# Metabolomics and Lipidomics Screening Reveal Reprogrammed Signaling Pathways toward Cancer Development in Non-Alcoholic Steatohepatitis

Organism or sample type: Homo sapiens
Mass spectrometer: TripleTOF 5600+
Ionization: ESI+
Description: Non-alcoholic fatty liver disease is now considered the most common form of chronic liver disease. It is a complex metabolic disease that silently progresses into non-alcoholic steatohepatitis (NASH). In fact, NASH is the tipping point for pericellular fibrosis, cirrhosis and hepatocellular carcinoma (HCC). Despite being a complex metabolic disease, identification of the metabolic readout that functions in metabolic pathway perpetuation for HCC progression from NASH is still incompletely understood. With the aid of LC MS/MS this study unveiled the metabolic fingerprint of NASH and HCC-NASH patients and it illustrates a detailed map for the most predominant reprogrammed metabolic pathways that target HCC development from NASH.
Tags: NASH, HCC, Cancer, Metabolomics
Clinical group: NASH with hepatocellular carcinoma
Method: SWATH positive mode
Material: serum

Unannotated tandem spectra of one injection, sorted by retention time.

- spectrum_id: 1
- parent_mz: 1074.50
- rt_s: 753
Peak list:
> 1054.5282,76
> 1052.9536,60
> 1051.4781,100
> 1051.0005,48
> 1050.8931,64
> 1050.6929,48
> 1050.0425,54
> 1045.5601,49
> 1043.9435,62

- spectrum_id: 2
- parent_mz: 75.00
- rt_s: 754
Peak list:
> 69.0435,18
> 61.0270,29
> 60.0488,8
> 59.0489,100
> 57.0327,14
> 53.0359,9
> 53.0026,13

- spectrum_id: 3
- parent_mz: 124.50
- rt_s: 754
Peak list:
> 121.0281,12
> 120.0451,10
> 119.0659,5
> 118.0839,100
> 116.0637,7
> 114.0935,9
> 102.0893,6
> 93.0558,6
> 93.0291,5
> 92.0596,11
> 91.0508,7
> 89.0628,5
> 84.9600,9
> 84.0801,4
> 81.0651,20
> 80.9431,5
> 79.0563,13
> 77.0376,10
> 73.0636,27
> 72.0791,15
> 71.9512,5
> 65.0378,15
> 61.0350,7
> 59.0700,12
> 59.0474,37
> 58.0649,26
> 55.0537,8
> 55.0153,5

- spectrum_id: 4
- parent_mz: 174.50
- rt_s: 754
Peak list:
> 170.0962,51
> 167.0718,31
> 163.0705,44
> 163.0413,50
> 159.1170,32
> 158.0968,56
> 153.0705,45
> 152.0575,33
> 149.0199,100
> 141.9558,40
> 141.0591,41
> 140.0464,33
> 139.0318,37
> 135.1085,33
> 135.0425,48
> 133.0568,40
> 121.0703,35
> 117.0718,51
> 113.0944,40
> 107.0862,47
> 107.0462,31
> 95.0841,42
> 91.0519,39
> 84.9568,42
> 84.0759,32
> 79.0522,51
> 69.0689,35
> 59.0481,35

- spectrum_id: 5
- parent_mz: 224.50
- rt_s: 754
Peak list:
> 222.1184,4
> 220.1819,3
> 219.1769,4
> 208.1686,3
> 205.1575,8
> 183.0934,3
> 182.0893,12
> 181.0864,100
> 180.1734,3
> 179.1451,3
> 165.0559,2
> 163.0737,11
> 161.1329,4
> 159.0652,4
> 153.0555,6
> 149.0234,9
> 147.0813,2
> 145.0982,3
> 139.0381,7
> 136.0794,3
> 135.0816,3
> 135.0410,4
> 129.0691,2
> 121.0289,3
> 95.0847,5
> 93.0699,2
> 81.0694,3
> 69.0713,3

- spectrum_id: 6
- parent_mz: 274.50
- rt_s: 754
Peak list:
> 271.2591,2
> 270.2825,3
> 267.1123,2
> 266.1740,2
> 263.0957,2
> 257.1474,3
> 255.1099,6
> 254.1685,2
> 251.1992,2
> 249.1933,2
> 227.1198,2
> 223.0959,9
> 220.1774,2
> 219.1751,19
> 219.1225,4
> 209.1192,4
> 205.0882,7
> 203.1471,2
> 182.0936,2
> 181.0858,11
> 161.0965,3
> 150.0275,12
> 149.1329,3
> 149.0231,100
> 121.0291,4
> 57.0697,2

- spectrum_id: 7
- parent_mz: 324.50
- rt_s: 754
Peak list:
> 321.2525,14
> 320.2979,15
> 317.1214,24
> 316.2491,13
> 316.1335,17
> 315.2343,11
> 315.1335,100
> 314.2258,43
> 314.1512,20
> 313.1367,15
> 307.1318,21
> 301.0515,15
> 300.1431,10
> 299.1381,36
> 297.1219,24
> 296.1327,15
> 285.1263,11
> 275.1029,28
> 271.1097,12
> 269.1224,33
> 257.1801,14
> 255.1122,12
> 229.0964,23
> 228.1299,13
> 227.1168,15
> 181.0955,11
> 133.1004,17
> 112.8942,15

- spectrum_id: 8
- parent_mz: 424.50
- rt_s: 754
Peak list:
> 416.3077,5
> 415.3051,32
> 414.3016,100
> 412.2866,6
> 410.1647,3
> 405.2558,3
> 396.2946,3
> 340.2726,5
> 339.2689,19
> 337.2516,3
> 322.2605,3
> 321.2598,11
> 252.1643,3
> 243.2088,2
> 238.1467,3
> 215.1779,7
> 213.1618,4
> 211.1485,3
> 201.1637,6
> 189.1639,3
> 185.1286,3
> 175.1461,5
> 161.1319,5
> 159.1165,4
> 158.0803,4
> 149.1324,2
> 147.1172,3
> 76.0379,2

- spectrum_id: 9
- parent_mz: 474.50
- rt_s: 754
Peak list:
> 472.3038,44
> 467.3252,5
> 466.3115,15
> 463.2644,9
> 462.1554,5
> 451.3300,9
> 450.3238,14
> 448.3068,8
> 446.1174,6
> 445.1189,14
> 433.3140,10
> 432.3109,25
> 430.2957,12
> 430.0891,5
> 429.0872,9
> 416.3070,8
> 415.3029,43
> 414.2996,100
> 413.2807,10
> 412.2847,23
> 341.0199,12
> 340.2702,7
> 339.2689,21
> 337.2543,9
> 322.2629,5
> 321.2556,11
> 227.1829,4
> 147.0682,5

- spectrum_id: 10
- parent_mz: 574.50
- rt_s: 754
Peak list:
> 572.3561,38
> 569.2614,54
> 569.2050,29
> 568.2392,32
> 564.3549,57
> 564.2882,41
> 564.1839,28
> 563.3163,28
> 561.2632,39
> 559.2748,28
> 558.3306,28
> 557.3369,28
> 557.2397,28
> 556.2473,27
> 554.2429,60
> 553.2574,55
> 527.2583,51
> 526.2257,86
> 523.4535,36
> 517.2492,34
> 510.2621,77
> 393.2806,33
> 391.2813,100
> 373.2699,64
> 371.2502,29
> 357.2733,43
> 355.2660,54
> 209.1176,30

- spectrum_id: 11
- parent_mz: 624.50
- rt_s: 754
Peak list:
> 619.3904,24
> 618.3913,23
> 617.3535,24
> 612.1733,42
> 611.1779,66
> 610.1800,100
> 608.3405,34
> 608.1364,26
> 607.2880,21
> 606.2958,25
> 605.2751,65
> 602.2635,24
> 601.2692,33
> 575.3587,19
> 451.3175,24
> 450.3208,60
> 432.3063,75
> 417.3354,39
> 415.3085,34
> 414.3018,57
> 401.3040,19
> 399.3197,35
> 383.3014,23
> 381.3072,52
> 363.2981,22
> 356.0682,25
> 355.0665,76
> 333.1421,22

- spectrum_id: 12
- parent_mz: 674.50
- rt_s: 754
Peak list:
> 672.3778,16
> 671.2708,13
> 669.3511,19
> 669.2311,10
> 668.3500,35
> 667.3424,100
> 666.3059,16
> 665.2860,65
> 664.3094,64
> 663.2757,11
> 659.2872,13
> 653.3228,12
> 651.3653,16
> 649.2565,12
> 647.2320,15
> 629.2249,18
> 530.2106,18
> 529.2100,39
> 526.2338,21
> 511.1956,26
> 491.3120,13
> 443.1449,17
> 429.1657,47
> 429.0867,14
> 414.2954,12
> 333.1146,13
> 315.1072,25
> 299.1388,39

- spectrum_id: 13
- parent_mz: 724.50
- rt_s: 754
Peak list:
> 721.3506,15
> 721.2160,45
> 720.2343,35
> 719.2349,82
> 714.3826,14
> 712.1755,16
> 709.2933,17
> 705.3223,34
> 705.2544,19
> 704.3869,35
> 704.2051,41
> 703.2040,100
> 702.3655,15
> 702.2525,14
> 701.2170,15
> 584.3068,14
> 550.3133,14
> 515.1044,23
> 501.1187,16
> 500.1230,27
> 499.1164,56
> 489.2778,15
> 488.2809,14
> 472.3101,21
> 159.0928,22
> 129.1037,30
> 120.0822,36
> 86.0973,18

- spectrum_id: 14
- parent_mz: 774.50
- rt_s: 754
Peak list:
> 768.4594,34
> 766.4241,33
> 765.4318,31
> 764.3903,56
> 764.1542,33
> 763.8939,52
> 763.3956,66
> 763.1514,34
> 762.9014,48
> 762.7383,32
> 759.1012,28
> 744.3980,27
> 742.6409,32
> 727.3921,33
> 684.3634,33
> 683.8748,28
> 596.3261,29
> 230.1017,28
> 217.0839,29
> 159.0925,100
> 130.0617,38
> 129.1029,69
> 120.0808,96
> 86.0965,65
> 84.0451,29
> 70.0657,44

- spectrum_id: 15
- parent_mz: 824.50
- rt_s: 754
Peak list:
> 821.7479,26
> 811.4096,26
> 809.4575,38
> 809.1504,27
> 808.9836,28
> 808.4432,30
> 807.8027,35
> 807.6404,29
> 806.7573,69
> 806.5974,50
> 806.4199,33
> 805.7648,28
> 805.6661,36
> 805.5112,32
> 796.4096,26
> 773.4383,38
> 763.9095,27
> 763.4033,54
> 762.8944,66
> 719.3849,32
> 217.0818,41
> 159.0918,80
> 136.0742,30
> 130.0623,31
> 129.1017,74
> 120.0811,100
> 86.0968,63
> 70.0653,42

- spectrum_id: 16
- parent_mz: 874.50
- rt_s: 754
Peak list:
> 874.5000,19
> 864.7358,22
> 864.4874,20
> 863.9858,20
> 860.4280,20
> 859.8128,28
> 859.4255,31
> 859.2076,19
> 858.0491,22
> 857.9764,26
> 857.4391,27
> 856.7623,61
> 856.4788,30
> 856.1754,26
> 855.5963,100
> 855.1839,21
> 854.4473,44
> 854.3311,30
> 854.2562,39
> 853.1252,31
> 853.0309,28
> 852.2186,23
> 851.8323,19
> 762.9019,19
> 159.0922,35
> 129.1030,33
> 120.0807,36
> 86.0963,26

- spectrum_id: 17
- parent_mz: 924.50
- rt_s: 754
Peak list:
> 917.3729,17
> 916.4819,16
> 915.9498,22
> 915.4335,19
> 914.7036,21
> 914.5720,22
> 914.3057,18
> 913.5778,18
> 913.3052,63
> 912.8874,15
> 912.7628,19
> 912.1989,33
> 912.0406,23
> 911.9679,28
> 911.8322,33
> 910.9148,32
> 910.7066,100
> 910.5107,18
> 910.2912,16
> 909.4885,59
> 909.3686,71
> 908.5212,16
> 908.0972,79
> 907.8887,20
> 906.8095,16

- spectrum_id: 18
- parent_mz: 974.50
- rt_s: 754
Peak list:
> 972.9624,21
> 972.7866,44
> 972.5695,23
> 972.2234,35
> 972.1284,36
> 971.9827,99
> 971.7557,19
> 971.4901,40
> 971.3398,16
> 971.2003,22
> 970.9026,24
> 970.7851,26
> 970.6258,100
> 970.4587,41
> 970.2648,17
> 970.1497,13
> 969.7745,13
> 969.4612,16
> 969.2499,34
> 969.1185,22
> 967.3054,12
> 963.8155,12
> 962.0076,12
> 938.2625,13

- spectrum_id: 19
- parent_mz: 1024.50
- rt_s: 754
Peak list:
> 1014.0058,44
> 1013.5078,17
> 1012.5031,29
> 1011.3052,20
> 1011.1533,39
> 1010.9940,47
> 1010.7719,20
> 1010.5435,20
> 1009.8980,26
> 1009.7053,38
> 1009.5919,41
> 1009.0040,18
> 1008.2556,100
> 1008.0255,40
> 1007.7037,23
> 1007.5339,32
> 1007.0180,33
> 1006.9268,27
> 1006.8366,31
> 1006.7424,34
> 1006.4990,41
> 1006.0596,24
> 1005.8658,21
> 1005.4893,35
> 1005.2922,54
> 1005.1752,30
> 1005.0870,24
> 1003.8099,33

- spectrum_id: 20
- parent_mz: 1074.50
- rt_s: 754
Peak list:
> 1059.5535,39
> 1055.0602,38
> 1053.7334,43
> 1053.5895,39
> 1052.9429,71
> 1052.4875,42
> 1052.3998,51
> 1051.5219,100
> 1051.2124,40

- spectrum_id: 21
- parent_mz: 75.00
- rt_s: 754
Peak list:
> 72.0803,9
> 69.0452,13
> 61.0297,12
> 60.0472,3
> 59.0493,100
> 58.0299,4
> 57.0335,5
> 56.0500,15
> 54.0017,7
> 53.0390,13
> 53.0023,18

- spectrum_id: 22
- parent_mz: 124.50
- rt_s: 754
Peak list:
> 122.1020,14
> 121.0876,7
> 121.0278,29
> 120.0829,5
> 119.0906,10
> 118.0861,100
> 117.0916,5
> 116.0632,14
> 114.0925,14
> 109.0096,11
> 108.0799,7
> 93.0674,17
> 92.0524,7
> 91.0553,9
> 84.9635,11
> 80.0486,7
> 79.0553,7
> 77.0376,15
> 73.0665,21
> 72.0822,13
> 70.0654,19
> 69.0677,8
> 65.0379,21
> 61.0415,8
> 59.0742,11
> 59.0492,31
> 58.0651,56
> 57.0694,6

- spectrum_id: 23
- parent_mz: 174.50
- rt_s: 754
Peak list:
> 170.0898,25
> 163.0739,51
> 163.0404,33
> 162.1151,49
> 159.1040,38
> 156.0766,35
> 155.0814,31
> 153.0535,34
> 152.0568,46
> 151.1194,27
> 149.0225,100
> 139.0376,40
> 135.0952,26
> 135.0439,50
> 129.0691,29
> 121.0843,39
> 117.0608,35
> 115.0583,38
> 109.0679,42
> 107.0533,25
> 105.0713,34
> 93.0687,31
> 91.0541,40
> 84.9601,26
> 79.0548,28
> 77.0380,34
> 73.0661,31
> 71.0512,25

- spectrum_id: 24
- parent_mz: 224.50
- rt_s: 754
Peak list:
> 205.1601,6
> 183.0916,2
> 182.0890,16
> 181.0865,100
> 163.0766,10
> 153.0553,7
> 152.0475,3
> 149.0238,3
> 139.0394,10
> 135.0445,4
> 121.0281,3
> 95.0862,2

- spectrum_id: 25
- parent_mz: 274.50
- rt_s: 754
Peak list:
> 263.0946,5
> 258.1653,2
> 257.1574,3
> 255.1153,2
> 237.1040,2
> 229.1292,3
> 224.0990,2
> 223.0981,11
> 220.1742,5
> 219.1745,22
> 211.0997,3
> 209.1201,4
> 205.0876,4
> 203.1428,4
> 201.0443,3
> 199.1025,3
> 191.1041,3
> 187.0715,2
> 182.0859,3
> 181.0871,26
> 163.0786,3
> 161.0958,3
> 150.0253,15
> 149.0998,3
> 149.0239,100
> 147.0876,2
> 145.1021,2
> 121.0286,4

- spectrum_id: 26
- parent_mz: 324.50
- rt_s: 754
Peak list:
> 321.1433,10
> 320.2977,16
> 316.2456,19
> 316.1307,19
> 315.2327,11
> 315.1332,100
> 314.2334,24
> 314.1489,26
> 313.2616,12
> 313.1494,13
> 311.1572,12
> 309.2211,10
> 302.1316,10
> 301.0308,12
> 300.1295,11
> 299.1335,25
> 297.1299,11
> 296.1402,12
> 293.1638,11
> 287.1378,13
> 285.1296,21
> 283.1226,13
> 275.1036,10
> 269.1325,12
> 255.1109,21
> 229.0982,22
> 215.1226,10
> 133.0955,10

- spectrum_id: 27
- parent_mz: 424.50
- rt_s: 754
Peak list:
> 417.2673,3
> 416.3052,5
> 415.3046,30
> 414.2997,100
> 412.2897,4
> 410.1761,3
> 405.2666,3
> 340.2785,3
> 339.2699,23
> 337.2519,3
> 322.2643,4
> 321.2607,16
> 304.1904,3
> 265.1935,3
> 257.1903,3
> 239.1786,3
> 215.1762,6
> 211.1418,3
> 201.1649,9
> 189.1630,3
> 185.1272,3
> 177.1259,3
> 175.1454,5
> 171.1114,3
> 161.1315,3
> 158.0809,3
> 147.1163,4
> 135.1174,3

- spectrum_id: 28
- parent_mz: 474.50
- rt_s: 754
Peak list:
> 472.3031,50
> 471.1962,7
> 466.3156,11
> 463.2669,15
> 451.3234,6
> 450.3230,15
> 448.3188,6
> 446.1256,7
> 445.1223,12
> 433.3162,9
> 432.3135,25
> 430.2985,10
> 430.0916,6
> 429.0876,10
> 416.3095,11
> 415.3053,45
> 414.3022,100
> 413.2912,7
> 412.2865,20
> 342.0173,7
> 341.0168,17
> 340.2750,8
> 339.2696,17
> 337.2558,8
> 321.2587,12
> 221.0861,6
> 201.1622,6
> 158.0816,5

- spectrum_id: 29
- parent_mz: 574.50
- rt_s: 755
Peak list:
> 569.2866,38
> 569.2169,28
> 568.2316,24
> 562.2632,78
> 561.2437,80
> 560.2015,50
> 559.3549,52
> 557.2293,55
> 556.2739,26
> 555.2839,27
> 555.1661,24
> 554.2407,34
> 553.3260,34
> 551.2974,31
> 543.2313,27
> 527.2253,34
> 526.2255,64
> 517.2377,30
> 510.2672,43
> 391.2839,100
> 374.2521,25
> 373.2693,52
> 357.2806,32
> 355.2585,48
> 354.9710,29
> 309.2524,51
> 299.1377,54
> 221.0906,26

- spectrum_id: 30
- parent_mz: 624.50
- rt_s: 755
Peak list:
> 622.2552,24
> 621.2076,20
> 619.3893,21
> 617.1758,20
> 615.1902,29
> 613.1826,28
> 612.1897,50
> 611.1811,46
> 610.1779,100
> 608.3246,26
> 607.2765,28
> 605.2759,61
> 601.2708,20
> 451.3205,20
> 450.3174,42
> 433.3174,26
> 432.3032,48
> 417.3326,41
> 415.3053,20
> 414.2962,51
> 401.3032,24
> 399.3221,56
> 381.3145,40
> 356.0671,30
> 355.0683,66
> 299.1366,25
> 281.0434,20
> 221.0869,25

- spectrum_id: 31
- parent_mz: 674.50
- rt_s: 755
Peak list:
> 671.3054,16
> 669.3500,23
> 668.3571,28
> 667.3412,100
> 666.3024,12
> 665.2911,43
> 664.3155,63
> 662.2399,12
> 659.2207,11
> 657.3135,12
> 651.3118,14
> 649.2526,17
> 647.2412,20
> 629.2122,13
> 530.2120,14
> 529.2157,35
> 528.2051,11
> 526.2289,13
> 511.1960,17
> 491.3157,21
> 461.1609,14
> 443.1399,17
> 429.1634,29
> 414.2943,16
> 333.1080,26
> 315.1385,14
> 315.0990,21
> 299.1393,54

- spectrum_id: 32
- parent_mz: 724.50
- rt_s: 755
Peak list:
> 722.2142,14
> 721.2122,41
> 720.2344,42
> 719.2344,86
> 718.3454,14
> 715.3253,12
> 710.6685,10
> 710.3734,14
> 706.2899,13
> 705.2129,28
> 704.3749,10
> 704.2132,39
> 703.1974,100
> 701.2167,15
> 647.8348,9
> 627.3161,10
> 603.3344,10
> 500.1144,13
> 499.1130,50
> 488.2750,15
> 472.3037,11
> 159.0922,27
> 130.0622,9
> 129.1022,16
> 120.0806,23
> 86.0964,20
> 70.0651,14

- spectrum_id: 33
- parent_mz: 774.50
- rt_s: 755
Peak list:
> 766.4436,39
> 766.2551,25
> 765.4207,28
> 764.4160,31
> 764.2853,35
> 763.8961,31
> 763.3987,83
> 762.8928,66
> 762.3877,29
> 762.0671,33
> 719.3743,38
> 709.3675,25
> 706.3831,30
> 704.3788,28
> 699.3482,26
> 683.8735,25
> 627.3167,28
> 526.2371,25
> 217.0802,36
> 159.0902,93
> 136.0728,31
> 130.0621,41
> 129.1003,73
> 120.0797,100
> 110.0701,32
> 86.0955,74
> 84.0790,26
> 70.0649,48

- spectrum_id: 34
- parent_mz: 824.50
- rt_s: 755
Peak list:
> 822.4380,36
> 821.7639,31
> 821.4344,35
> 819.4437,33
> 815.4178,42
> 811.4122,37
> 810.4890,42
> 810.1399,33
> 809.0084,33
> 807.4026,35
> 806.7407,84
> 806.4409,38
> 806.1468,46
> 805.6488,34
> 805.5236,39
> 796.4043,31
> 792.4200,33
> 763.3995,42
> 762.8908,59
> 684.3698,33
> 683.8622,32
> 217.0786,41
> 159.0906,93
> 130.0617,40
> 129.0995,89
> 120.0787,100
> 86.0953,84
> 70.0642,43

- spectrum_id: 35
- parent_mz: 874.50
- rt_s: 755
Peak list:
> 864.2394,28
> 862.2635,24
> 860.4994,33
> 859.4586,31
> 859.2371,34
> 859.1229,38
> 858.2340,30
> 857.9835,37
> 857.4541,25
> 856.8791,64
> 856.8002,27
> 856.4554,32
> 855.6754,30
> 855.5624,60
> 855.4266,38
> 855.1665,26
> 855.0511,31
> 854.4109,100
> 854.2936,30
> 853.9648,26
> 853.1355,30
> 853.0407,35
> 852.9015,32
> 762.9047,25
> 159.0904,45
> 129.1008,36
> 120.0788,43
> 86.0947,29

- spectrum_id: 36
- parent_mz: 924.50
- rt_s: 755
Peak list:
> 916.8546,17
> 915.9770,18
> 915.3084,18
> 914.8026,18
> 914.6121,38
> 913.4854,25
> 913.2389,42
> 912.7505,19
> 912.1385,35
> 912.0531,31
> 911.9799,36
> 911.8703,22
> 911.3538,24
> 911.1630,19
> 910.9988,23
> 910.7953,49
> 910.6295,85
> 910.1498,49
> 909.5947,21
> 909.4607,35
> 909.3210,75
> 908.8130,25
> 908.2620,27
> 908.0655,100
> 907.4800,22
> 906.7685,34
> 906.5679,17
> 120.0816,19

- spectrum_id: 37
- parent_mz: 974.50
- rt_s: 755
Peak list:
> 972.9313,45
> 972.7643,31
> 972.5966,20
> 972.2990,14
> 972.2119,35
> 972.0788,100
> 971.9370,96
> 971.6879,20
> 971.4421,36
> 971.2490,22
> 971.0645,15
> 970.8260,31
> 970.7292,53
> 970.6251,47
> 970.4968,66
> 969.9168,15
> 969.3574,15
> 969.2419,32
> 969.0762,26
> 968.9681,21
> 968.5099,16

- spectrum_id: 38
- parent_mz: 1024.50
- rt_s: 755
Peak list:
> 1015.5245,19
> 1014.0167,37
> 1012.4913,29
> 1011.5327,14
> 1011.2911,16
> 1011.1173,31
> 1010.9993,20
> 1010.8948,23
> 1010.5572,15
> 1009.8722,20
> 1009.7019,28
> 1009.5721,21
> 1009.4211,28
> 1009.1247,18
> 1008.2769,100
> 1008.0521,39
> 1007.6696,16
> 1007.3168,18
> 1006.9261,19
> 1006.7509,88
> 1006.5444,26
> 1006.2943,13
> 1006.0677,14
> 1005.2928,79
> 1005.0960,21
> 1004.5983,17
> 1003.8823,20
> 1003.6697,20

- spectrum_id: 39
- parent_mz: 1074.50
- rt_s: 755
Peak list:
> 1053.0103,56
> 1052.4626,79
> 1051.5405,54
> 1051.4369,55
> 1051.3011,100
> 1050.6857,55

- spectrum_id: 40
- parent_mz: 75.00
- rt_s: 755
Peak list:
> 70.0661,3
> 69.0426,14
> 61.0293,7
> 60.0783,2
> 60.0520,10
> 59.0481,100
> 56.0485,11
> 55.0532,5
> 53.0383,6
> 53.0006,26

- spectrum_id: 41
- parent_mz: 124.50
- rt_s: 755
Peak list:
> 122.0949,44
> 121.0805,31
> 121.0279,31
> 120.0820,22
> 118.0865,100
> 114.0903,23
> 109.0116,25
> 108.0806,39
> 93.0552,15
> 92.0505,17
> 91.0550,10
> 84.9573,15
> 80.0233,7
> 78.0366,11
> 77.0379,39
> 74.0633,10
> 73.0640,17
> 72.9361,7
> 72.0812,10
> 70.0632,17
> 69.0726,10
> 65.0386,61
> 59.0746,18
> 59.0489,65
> 58.0659,58
> 56.0525,9
> 55.0543,13
> 53.0393,10

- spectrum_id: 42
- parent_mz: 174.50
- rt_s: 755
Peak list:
> 172.1113,57
> 171.1537,47
> 171.0949,41
> 170.0985,37
> 163.1200,46
> 163.0754,69
> 163.0410,79
> 158.1580,37
> 158.0891,29
> 153.0576,65
> 152.1459,40
> 152.0480,78
> 151.1092,47
> 150.0270,40
> 149.0255,100
> 145.0685,35
> 139.0403,76
> 135.0467,50
> 133.1022,34
> 133.0665,35
> 132.0805,48
> 131.9316,36
> 125.9871,45
> 93.0700,38
> 84.9590,60
> 77.0384,29
> 73.0647,32
> 67.0559,35

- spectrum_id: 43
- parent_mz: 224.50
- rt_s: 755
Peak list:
> 205.1599,5
> 183.0909,3
> 182.0886,19
> 181.0858,100
> 163.0746,9
> 153.0563,7
> 152.0463,3
> 149.0227,3
> 139.0392,8
> 135.0428,2
> 121.0277,3

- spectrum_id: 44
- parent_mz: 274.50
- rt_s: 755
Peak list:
> 270.2749,3
> 263.0898,7
> 241.1057,2
> 224.0990,4
> 223.0953,18
> 220.1782,3
> 219.1727,18
> 209.1173,2
> 205.0854,6
> 203.1429,3
> 203.1107,2
> 183.0882,3
> 182.0873,4
> 181.0847,33
> 163.0765,3
> 161.1319,3
> 153.0527,2
> 150.0246,11
> 149.0223,100
> 121.0983,2
> 121.0263,3
> 57.0688,2

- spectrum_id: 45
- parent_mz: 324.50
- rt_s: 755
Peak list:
> 321.3004,9
> 320.2975,11
> 317.2446,14
> 317.1238,11
> 317.0222,10
> 316.2500,14
> 316.1360,10
> 315.2290,11
> 315.1360,100
> 314.2361,37
> 314.1586,17
> 310.1352,12
> 307.1320,17
> 300.1413,20
> 299.1380,30
> 297.1172,14
> 293.1707,10
> 287.1449,10
> 275.1016,10
> 273.1195,11
> 270.1297,12
> 269.1297,26
> 255.1133,13
> 241.1286,10
> 226.1071,11
> 215.1249,12
> 112.8934,10
> 85.0275,12

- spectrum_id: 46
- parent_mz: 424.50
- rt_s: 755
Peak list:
> 421.1964,2
> 419.2743,2
> 416.3103,3
> 415.3045,23
> 414.2998,100
> 412.2847,5
> 411.1999,2
> 410.1761,3
> 405.2598,3
> 340.2712,6
> 339.2683,21
> 322.2589,3
> 321.2545,11
> 296.1014,3
> 252.1560,2
> 240.1642,2
> 239.1812,2
> 238.1462,2
> 225.1620,3
> 215.1802,6
> 201.1638,7
> 177.1265,2
> 175.1437,7
> 161.1309,3
> 158.0797,4
> 149.1329,2
> 147.1156,2
> 133.0990,3

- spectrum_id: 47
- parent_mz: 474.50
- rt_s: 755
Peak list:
> 472.2994,30
> 467.3178,6
> 466.3110,15
> 463.2630,11
> 463.1534,4
> 462.1430,5
> 458.2943,4
> 451.3225,5
> 450.3195,17
> 445.1153,14
> 433.3201,11
> 432.3101,26
> 430.2910,12
> 429.0896,11
> 416.3027,10
> 415.3017,46
> 414.2993,100
> 413.2851,4
> 412.2851,16
> 343.0141,4
> 341.0130,17
> 340.2701,5
> 339.2657,14
> 337.2538,7
> 321.2577,11
> 255.2083,4
> 221.0841,4
> 147.0666,5

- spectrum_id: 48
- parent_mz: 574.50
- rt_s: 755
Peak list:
> 571.2855,46
> 567.3207,35
> 567.2696,35
> 565.4716,33
> 565.2889,33
> 564.3536,49
> 563.2305,34
> 562.2528,88
> 561.2490,64
> 561.2119,31
> 559.3991,45
> 559.1624,41
> 557.3611,44
> 557.2484,53
> 556.2566,34
> 554.3027,36
> 553.2508,100
> 526.2283,40
> 511.2767,33
> 501.3609,31
> 391.2854,64
> 373.2744,46
> 357.2790,30
> 355.2744,38
> 354.9707,36
> 317.0181,33
> 299.1346,30
> 285.2459,36

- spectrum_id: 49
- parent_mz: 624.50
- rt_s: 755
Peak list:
> 618.3925,21
> 613.3263,16
> 613.1829,17
> 612.1886,34
> 611.1842,46
> 610.1813,100
> 608.3749,12
> 607.3126,13
> 605.2713,32
> 601.2377,15
> 575.3542,14
> 557.3597,14
> 526.2491,15
> 453.3618,17
> 451.3315,12
> 450.3250,31
> 432.3081,43
> 417.3415,19
> 415.3123,16
> 414.3036,37
> 399.3240,29
> 381.3191,31
> 357.0654,19
> 356.0693,18
> 355.0727,35
> 354.9745,17
> 341.0995,12
> 299.1419,17

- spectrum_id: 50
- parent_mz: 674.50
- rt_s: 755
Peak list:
> 672.4335,16
> 669.3392,20
> 668.3463,37
> 667.3431,100
> 666.2513,16
> 665.2564,65
> 664.3048,49
> 660.1893,16
> 651.3707,31
> 647.2368,31
> 631.2198,19
> 629.2256,35
> 587.2138,14
> 547.2149,18
> 529.2010,73
> 526.2404,25
> 512.1967,19
> 511.1996,34
> 491.3100,25
> 483.1365,26
> 443.1441,30
> 429.1672,37
> 429.0952,19
> 414.3076,36
> 333.1236,18
> 315.1308,21
> 315.0980,27
> 299.1395,56

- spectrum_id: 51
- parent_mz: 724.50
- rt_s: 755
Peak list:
> 722.2310,23
> 721.2258,69
> 720.3827,14
> 720.2433,32
> 719.3782,17
> 719.2300,100
> 706.2882,19
> 705.2623,20
> 705.2051,17
> 704.8732,18
> 704.3837,17
> 704.2036,60
> 703.2021,98
> 702.2586,18
> 701.2264,16
> 684.3646,16
> 683.8730,14
> 647.8275,14
> 627.3194,14
> 515.1028,16
> 500.1190,18
> 499.1097,60
> 217.0843,15
> 159.0920,40
> 129.1011,26
> 120.0795,28
> 86.0957,28
> 70.0650,15
